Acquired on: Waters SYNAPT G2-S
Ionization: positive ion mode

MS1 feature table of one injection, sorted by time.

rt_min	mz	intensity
13.92	720.546	2.9e2
13.92	208.114	2.9e2
13.92	577.218	2.5e2
13.92	451.307	2.5e2
13.92	921.744	2.4e2
13.92	635.541	2.3e2
13.94	596.522	4.3e2
13.94	164.111	4.1e2
13.94	150.078	3.5e2
13.94	745.614	3.4e2
13.94	721.538	3.3e2
13.94	125.084	2.6e2
13.94	703.518	2.4e2
13.95	615.466	4.5e2
13.95	664.471	4.1e2
13.95	717.533	3.6e2
13.95	391.289	3.2e2
13.95	397.272	3.2e2
13.95	696.668	3.1e2
13.95	823.349	2.9e2
13.95	702.521	2.9e2
13.95	279.156	2.6e2
13.95	789.621	2.6e2
13.95	242.113	2.5e2
13.95	282.142	2.3e2
13.95	778.628	2.3e2
13.95	705.530	5.3e2
13.95	107.052	5.2e2
13.95	357.067	5.0e2
13.95	241.175	5.0e2
13.95	548.938	4.6e2
13.95	607.472	4.5e2
13.95	356.070	4.2e2
13.95	283.075	4.1e2
13.95	735.528	3.9e2
13.95	137.086	3.8e2
13.95	200.139	3.6e2
13.95	243.131	3.5e2
13.95	551.342	3.5e2
13.95	192.153	3.5e2
13.95	245.146	3.3e2
13.95	950.807	2.7e2
13.95	614.455	2.7e2
13.95	199.174	2.4e2
13.95	225.106	2.3e2
13.95	553.388	2.3e2
13.96	281.048	5.6e2
13.96	166.090	4.6e2
13.96	313.272	4.4e2
13.96	295.199	4.3e2
13.96	241.063	4.2e2
13.96	167.027	3.8e2
13.96	569.386	3.6e2
13.96	401.343	3.4e2
13.96	687.501	3.1e2
13.96	301.138	2.7e2
13.96	756.566	5.2e2
13.96	570.436	5.1e2
13.96	552.494	4.8e2
13.96	469.358	3.2e2
13.96	758.624	3.1e2
13.96	308.205	2.4e2
13.97	485.307	2.5e2
13.97	354.287	2.5e2
13.98	325.271	5.8e2
13.98	612.519	4.9e2
13.98	217.100	3.6e2
13.98	111.036	3.3e2
13.98	113.063	3.3e2
13.98	435.204	2.9e2
13.98	312.326	2.8e2
13.98	761.582	2.7e2
13.98	949.416	2.5e2
14.00	441.326	5.9e2
14.00	218.134	5.5e2
14.00	920.731	5.3e2
14.00	552.488	4.7e2
14.00	495.578	4.1e2
14.00	371.102	3.0e2
14.00	169.138	3.0e2
14.00	427.285	2.9e2
14.00	703.530	2.7e2
14.03	236.164	4.7e2
14.03	780.617	3.4e2
14.03	152.095	3.1e2
14.03	186.072	3.0e2
14.03	165.072	3.0e2
14.03	119.052	2.3e2
14.05	689.552	3.6e2
14.05	227.099	3.2e2
14.06	181.138	2.8e2
14.07	95.052	5.5e2
14.07	706.529	5.1e2
14.07	216.119	4.7e2
14.07	162.096	4.4e2
14.07	484.260	4.1e2
14.07	285.092	4.0e2
14.07	161.089	2.7e2
14.07	691.526	2.3e2
14.09	154.110	4.5e2
14.09	664.538	4.2e2
14.09	311.294	4.1e2
14.09	509.466	2.8e2
14.09	455.340	2.4e2
14.09	385.347	5.7e2
14.09	620.523	5.2e2
14.09	864.728	5.1e2
14.09	903.733	4.5e2
14.09	675.534	4.1e2
14.09	208.150	3.5e2
14.09	402.361	3.3e2
14.09	687.502	2.9e2
14.09	712.541	2.6e2
14.09	176.111	2.6e2
14.09	445.396	5.0e2
14.09	705.538	4.7e2
14.09	283.260	4.6e2
14.09	491.440	4.6e2
14.09	425.330	3.9e2
14.09	592.141	3.8e2
14.09	880.793	3.6e2
14.09	801.591	3.5e2
14.09	719.564	3.2e2
14.09	536.264	3.0e2
14.09	166.127	2.9e2
14.09	682.542	2.8e2
14.09	601.494	2.7e2
14.09	747.560	2.7e2
14.09	70.057	2.6e2
14.09	745.621	2.6e2
14.09	495.449	2.5e2
14.11	949.777	4.1e2
14.11	396.212	3.7e2
14.11	125.063	3.3e2
14.11	200.139	3.1e2
14.11	720.554	3.1e2
14.12	733.565	5.3e2
14.12	284.234	5.1e2
14.12	219.130	4.9e2
14.12	195.116	3.9e2
14.12	921.736	3.4e2
14.12	752.095	2.9e2
14.13	669.512	4.0e2
14.13	206.098	3.5e2
14.13	256.259	3.2e2
14.13	704.478	3.1e2
14.13	684.221	2.9e2
14.13	658.489	2.5e2
14.14	173.075	5.5e2
14.14	508.465	4.3e2
14.14	193.102	3.9e2
14.14	731.598	3.5e2
14.14	312.324	3.3e2
14.14	717.583	3.3e2
14.14	407.337	2.6e2
14.14	394.348	4.9e2
14.14	356.071	4.3e2
14.14	365.206	4.2e2
14.14	383.281	4.0e2
14.14	705.493	3.8e2
14.14	723.073	3.6e2
14.14	429.098	3.6e2
14.14	684.595	3.6e2
14.14	236.161	3.3e2
14.14	383.333	3.3e2
14.14	865.732	3.3e2
14.14	818.576	2.8e2
14.14	966.776	2.4e2
14.14	949.416	2.3e2
14.15	716.575	4.2e2
14.15	467.281	3.5e2
14.15	177.070	3.2e2
14.15	950.807	3.1e2
14.15	734.554	3.0e2
14.15	635.540	2.4e2
14.15	229.115	5.5e2
14.15	738.583	4.6e2
14.15	551.513	4.6e2
14.15	219.168	3.7e2
14.15	453.361	3.5e2
14.15	132.048	3.4e2
14.15	881.792	3.3e2
14.15	785.304	3.1e2
14.15	469.391	2.9e2
14.15	371.229	2.8e2
14.15	647.499	2.8e2
14.15	241.175	2.7e2
14.15	142.090	2.3e2
14.16	614.461	4.9e2
14.16	326.213	4.6e2
14.16	285.092	3.8e2
14.16	200.087	3.7e2
14.16	150.080	3.6e2
14.16	799.649	3.3e2
14.16	214.102	3.2e2
14.16	173.073	2.8e2
14.16	429.092	4.8e2
14.16	162.096	4.5e2
14.16	523.482	4.1e2
14.16	822.679	4.1e2
